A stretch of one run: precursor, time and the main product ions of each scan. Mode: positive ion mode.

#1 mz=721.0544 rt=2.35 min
75.946  4%
88.064  5%
90.061  7%
153.973  3%
169.142  4%
177.043  24%
179.040  87%
181.038  80%
183.035  26%
234.041  6%
285.047  17%
287.043  62%
289.041  100%
290.006  4%
291.038  40%
340.050  26%
342.045  63%
344.041  43%
346.038  4%
457.096  5%
597.030  4%
630.767  5%

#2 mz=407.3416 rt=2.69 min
89.060  2%
134.116  2%
136.062  64%
205.956  2%
296.746  3%
315.696  2%
329.952  2%
380.979  2%
407.342  100%

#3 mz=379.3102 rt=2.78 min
130.874  2%
136.062  21%
146.920  2%
227.803  2%
243.951  5%
379.311  100%

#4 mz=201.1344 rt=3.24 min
115.978  2%
128.143  4%
131.974  10%
132.970  14%
142.160  2%
143.082  100%
144.084  9%
149.985  2%
150.980  2%
160.965  3%
178.974  4%
184.048  2%

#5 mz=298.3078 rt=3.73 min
95.085  11%
137.993  5%
239.237  67%
240.240  22%
268.263  11%
282.280  24%
298.310  100%

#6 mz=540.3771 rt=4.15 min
86.970  3%
89.060  3%
310.308  4%
340.828  3%
341.305  100%
342.310  23%
464.314  16%
482.323  12%
505.400  13%

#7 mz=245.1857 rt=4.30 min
86.096  44%
87.100  2%
91.929  2%
94.083  1%
118.065  2%
144.081  2%
146.060  33%
159.091  5%
169.876  1%
170.061  1%
188.005  4%
188.070  100%
205.097  13%
234.234  1%
245.185  2%

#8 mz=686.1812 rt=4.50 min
81.988  2%
109.077  2%
176.066  100%
177.070  4%
312.041  2%
329.141  19%
353.702  2%
397.130  9%
448.193  2%
482.219  20%
483.219  4%

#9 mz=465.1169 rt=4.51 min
176.066  100%
177.069  8%
329.142  19%
330.145  3%
397.130  11%
398.133  1%

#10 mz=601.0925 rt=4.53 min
91.926  2%
131.104  2%
136.984  2%
167.916  2%
176.066  100%
177.069  6%
184.140  2%
197.113  2%
312.042  4%
329.142  16%
394.869  2%
397.129  26%
398.132  7%
534.571  2%

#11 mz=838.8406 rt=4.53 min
90.977  31%
91.926  1%
158.964  44%
176.065  9%
184.073  2%
226.952  100%
227.954  3%
257.742  1%
294.939  6%
362.926  26%
430.914  19%
457.089  1%
482.221  2%
530.832  1%

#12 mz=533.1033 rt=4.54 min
158.121  2%
176.066  100%
177.069  6%
221.175  2%
329.143  15%
397.129  12%
521.950  2%

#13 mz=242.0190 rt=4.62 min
100.112  13%
106.951  100%
126.127  5%
128.142  3%
174.938  3%
196.208  3%
197.202  4%
232.964  3%
242.019  55%

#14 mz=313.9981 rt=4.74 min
87.090  3%
89.060  4%
103.039  15%
149.060  4%
162.050  19%
172.837  4%
176.066  6%
178.024  100%
179.028  6%

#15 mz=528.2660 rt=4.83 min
86.096  24%
171.112  1%
199.108  14%
217.118  100%
218.122  11%
222.205  1%
332.893  1%
501.797  1%
520.195  2%

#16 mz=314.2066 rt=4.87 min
79.081  4%
80.966  5%
82.110  6%
88.097  4%
104.051  5%
169.133  10%
172.115  4%
197.129  18%
215.139  100%
216.143  19%
247.103  22%
314.206  10%

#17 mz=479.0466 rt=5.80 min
112.099  49%
114.935  7%
132.983  5%
172.030  6%
186.045  4%
202.005  6%
217.026  6%
229.999  5%
230.033  5%
243.005  5%
258.028  5%
261.014  5%
277.918  5%
302.019  100%
303.023  8%
346.009  74%
347.015  14%
403.025  5%

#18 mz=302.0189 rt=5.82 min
91.928  5%
99.092  4%
103.030  3%
112.099  100%
114.935  5%
116.951  6%
130.967  5%
132.982  4%
162.008  6%
171.993  3%
172.029  11%
174.008  3%
186.045  5%
192.103  3%
200.972  3%
212.024  4%
217.028  22%
230.034  4%
243.006  10%
258.030  5%
302.019  19%

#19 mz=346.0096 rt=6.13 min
97.076  4%
99.092  5%
112.099  100%
114.971  4%
116.951  4%
130.967  4%
132.982  3%
157.006  5%
162.008  11%
172.029  16%
174.009  4%
183.993  3%
186.045  4%
212.025  11%
217.027  20%
229.999  4%
243.006  4%
258.029  9%
261.015  4%
302.019  52%
303.021  4%
346.008  3%

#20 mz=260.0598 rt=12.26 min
118.041  6%
172.992  25%
200.986  23%
260.060  100%

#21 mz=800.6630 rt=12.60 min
77.909  2%
79.055  2%
81.070  2%
86.096  10%
95.086  3%
102.068  2%
109.101  3%
184.073  81%
185.077  3%
252.268  13%
264.268  100%
265.272  21%
282.277  4%
356.353  4%
472.358  2%
591.592  2%
602.587  13%
603.591  10%
620.600  4%
649.326  2%
659.594  5%
660.603  3%

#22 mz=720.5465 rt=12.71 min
81.070  3%
83.086  2%
85.101  3%
86.097  5%
95.085  5%
96.098  2%
125.000  4%
166.833  2%
184.073  100%
185.077  4%
579.532  3%
605.550  35%
606.555  18%

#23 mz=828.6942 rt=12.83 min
81.070  4%
86.097  3%
107.105  2%
164.079  2%
184.074  57%
222.825  2%
252.269  17%
264.268  100%
265.272  24%
282.279  4%
371.920  3%
398.390  3%
559.615  3%
618.616  3%
630.619  18%
631.621  6%
648.631  4%
687.625  4%

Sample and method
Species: Homo sapiens
Mass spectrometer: Q Exactive
Preparation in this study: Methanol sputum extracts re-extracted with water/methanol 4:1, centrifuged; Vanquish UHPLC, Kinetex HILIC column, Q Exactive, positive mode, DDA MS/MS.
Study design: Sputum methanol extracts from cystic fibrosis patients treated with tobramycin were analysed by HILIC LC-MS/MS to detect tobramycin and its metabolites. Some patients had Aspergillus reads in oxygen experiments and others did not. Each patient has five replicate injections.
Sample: extract: methanol, then water/methanol 4:1; treatment: tobramycin; material: sputum; clinical group: cystic fibrosis; method: HILIC positive DDA Q Exactive
Title: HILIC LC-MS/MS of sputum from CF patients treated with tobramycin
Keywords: Cystic fibrosis, HILIC, Sputum
